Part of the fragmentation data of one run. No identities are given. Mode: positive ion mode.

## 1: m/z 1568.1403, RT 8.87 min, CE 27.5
strong (>30%): 184.074
medium (5-30%): 185.077 186.078
weak (<5%): 125.000 198.089 783.577 784.581 785.585

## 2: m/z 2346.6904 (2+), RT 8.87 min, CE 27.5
strong (>30%): 782.572
medium (5-30%): 783.574 1564.138 1565.129
weak (<5%): 496.342 621.492 622.496 745.481 746.490 782.448 796.590 804.553 805.564 2039.315

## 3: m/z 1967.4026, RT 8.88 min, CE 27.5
strong (>30%): 184.074 621.487
medium (5-30%): 146.982 198.090 622.490 745.481 746.483 782.571 804.555 805.556
weak (<5%): 185.078 599.511 623.502 783.575

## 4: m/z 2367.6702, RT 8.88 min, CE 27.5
strong (>30%): 184.074 621.487 745.479 804.550
medium (5-30%): 198.089 478.330 526.332 599.510 622.490 746.488 783.584 805.555 2176.621
weak (<5%): 782.581

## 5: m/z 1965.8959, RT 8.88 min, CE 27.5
strong (>30%): 184.074 621.487
medium (5-30%): 146.982 198.089 622.492 745.480 782.572 804.553
weak (<5%): 359.142 489.237 599.504 746.496 805.559 1466.796

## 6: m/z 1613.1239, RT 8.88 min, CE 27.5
strong (>30%): 146.982 184.073 621.487 622.490 647.503 648.508 745.480
medium (5-30%): 599.508 746.490 771.492 772.498 804.558 805.557 830.569

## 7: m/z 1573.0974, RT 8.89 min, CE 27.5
strong (>30%): 184.074
weak (<5%): 113.670 125.000 130.525 170.011 183.731 185.077 186.824 244.824 647.509 1569.978

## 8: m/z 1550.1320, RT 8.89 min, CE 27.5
strong (>30%): 184.074
weak (<5%): 125.000 185.077 226.277 413.205 532.839 581.627 615.342 677.072 745.455 803.835 808.582

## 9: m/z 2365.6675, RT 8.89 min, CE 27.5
strong (>30%): 184.074
medium (5-30%): 185.077 198.090 478.329 526.333 621.490 745.484 782.567 783.063 801.558 1043.421 1192.325 1839.146
weak (<5%): 733.480

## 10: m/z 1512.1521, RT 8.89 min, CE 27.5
strong (>30%): 184.074
medium (5-30%): 185.077
weak (<5%): 107.323 112.921 185.466 276.302 447.199 467.979 617.450

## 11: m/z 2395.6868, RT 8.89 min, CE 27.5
strong (>30%): 621.488 622.491 647.502 745.482 804.556
medium (5-30%): 184.074 198.089 648.508 746.482 771.494 772.500 805.562 830.567 831.577

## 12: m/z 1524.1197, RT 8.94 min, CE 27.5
strong (>30%): 184.074
weak (<5%): 125.000 782.573

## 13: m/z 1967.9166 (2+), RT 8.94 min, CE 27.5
strong (>30%): 782.571 783.576
medium (5-30%): 621.489 622.489 745.484 746.485 796.587 804.554 805.560 808.589 809.591 1564.128 1565.142 1590.138

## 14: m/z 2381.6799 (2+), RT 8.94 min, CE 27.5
strong (>30%): 621.488 745.480 804.554
medium (5-30%): 599.507 622.491 647.502 648.509 746.480 771.490 782.573 805.557 830.570 831.575 1586.116

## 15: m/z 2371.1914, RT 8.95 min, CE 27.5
strong (>30%): 184.074 621.488 622.491
medium (5-30%): 185.077 198.090 623.496 647.504 745.481 746.482 771.499 782.572 804.555 805.555 830.575

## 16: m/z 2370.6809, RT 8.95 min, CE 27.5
strong (>30%): 184.074 621.487 622.490 745.480 804.555
medium (5-30%): 198.089 599.507 623.494 647.504 648.509 746.483 771.498 805.556 830.570

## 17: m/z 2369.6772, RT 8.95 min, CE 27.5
strong (>30%): 184.074 621.488 622.491 745.479 804.555
medium (5-30%): 198.089 599.506 647.499 746.483 805.561
weak (<5%): 313.276 623.500 782.572 830.565

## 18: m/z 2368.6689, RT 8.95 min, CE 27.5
strong (>30%): 184.074 621.488 745.482 804.553
medium (5-30%): 198.090 313.276 599.510 622.491 647.503 746.486 805.563
weak (<5%): 745.609 912.042 1777.949

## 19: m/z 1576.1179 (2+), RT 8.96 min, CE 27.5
strong (>30%): 621.488 622.484 745.477 746.489 782.572 804.556 805.561
medium (5-30%): 526.333 597.497 647.510 783.576 806.559 1268.693 3115.964

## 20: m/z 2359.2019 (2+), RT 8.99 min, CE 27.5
strong (>30%): 597.487 621.486 647.504 721.482 745.479 771.494 780.555 781.556 804.555 830.568 831.571
medium (5-30%): 598.491 622.493 805.558

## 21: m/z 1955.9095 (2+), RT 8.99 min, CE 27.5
strong (>30%): 597.487 598.490 621.488 622.490 647.504 721.480 745.480 780.552 781.559 782.569 804.556 830.568
medium (5-30%): 722.483 771.497

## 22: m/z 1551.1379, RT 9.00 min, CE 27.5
strong (>30%): 184.074
medium (5-30%): 146.982 185.077 597.490 621.489 721.485
weak (<5%): 125.000 198.089 575.505 598.496 745.483 780.552 1403.462 1435.431

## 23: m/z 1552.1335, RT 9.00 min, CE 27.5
strong (>30%): 184.074
medium (5-30%): 146.982 185.077 597.488 621.486 721.479 780.554
weak (<5%): 198.089 502.333 575.506 598.492 745.483 758.569 781.554

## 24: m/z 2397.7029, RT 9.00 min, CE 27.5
strong (>30%): 184.074 647.505 648.510 830.574
medium (5-30%): 198.089 355.725 540.566 572.475 597.489 621.489 622.494 771.495 772.502 780.562

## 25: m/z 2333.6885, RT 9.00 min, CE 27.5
strong (>30%): 184.074 597.487 621.487 721.482 780.554
medium (5-30%): 198.090 575.506 598.489 647.505 722.485 745.480 771.499 781.559 804.552

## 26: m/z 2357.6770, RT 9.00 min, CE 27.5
strong (>30%): 184.074
medium (5-30%): 181.251 198.089 203.736 459.859 478.336 597.490 621.489 629.469 647.503 721.484 780.553 804.558 1489.174

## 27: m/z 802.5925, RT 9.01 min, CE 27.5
strong (>30%): 184.074
medium (5-30%): 91.954
weak (<5%): 86.097 91.948 104.108 123.135 125.000 354.884 367.140 394.782 510.764 662.298 692.353 706.937

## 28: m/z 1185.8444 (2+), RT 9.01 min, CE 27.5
strong (>30%): 184.074 238.586 529.439 597.495 598.490 699.679 830.567 1116.593 1449.728
medium (5-30%): 163.347

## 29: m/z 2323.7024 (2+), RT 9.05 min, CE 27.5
strong (>30%): 597.486 598.490 721.482 722.484 758.574 780.555 781.556
medium (5-30%): 575.506 647.502 771.498 782.563 808.584 830.571 831.571

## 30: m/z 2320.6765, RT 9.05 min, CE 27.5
strong (>30%): 184.074 597.488 780.554
medium (5-30%): 198.089 502.333 575.507 598.487 621.489 721.482 745.481 781.560 804.552 1594.299 1595.539

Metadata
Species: Mus musculus
MS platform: Thermo Q Exactive Orbitrap
Medium: high-fat diet
Treatment: vehicle
Material: blood plasma
Sample: chromatography: Reversed phase; Thermo Acclaim C30 (150 x 2.1mm,3um); diet: HFD; sample source: Plasma
Study: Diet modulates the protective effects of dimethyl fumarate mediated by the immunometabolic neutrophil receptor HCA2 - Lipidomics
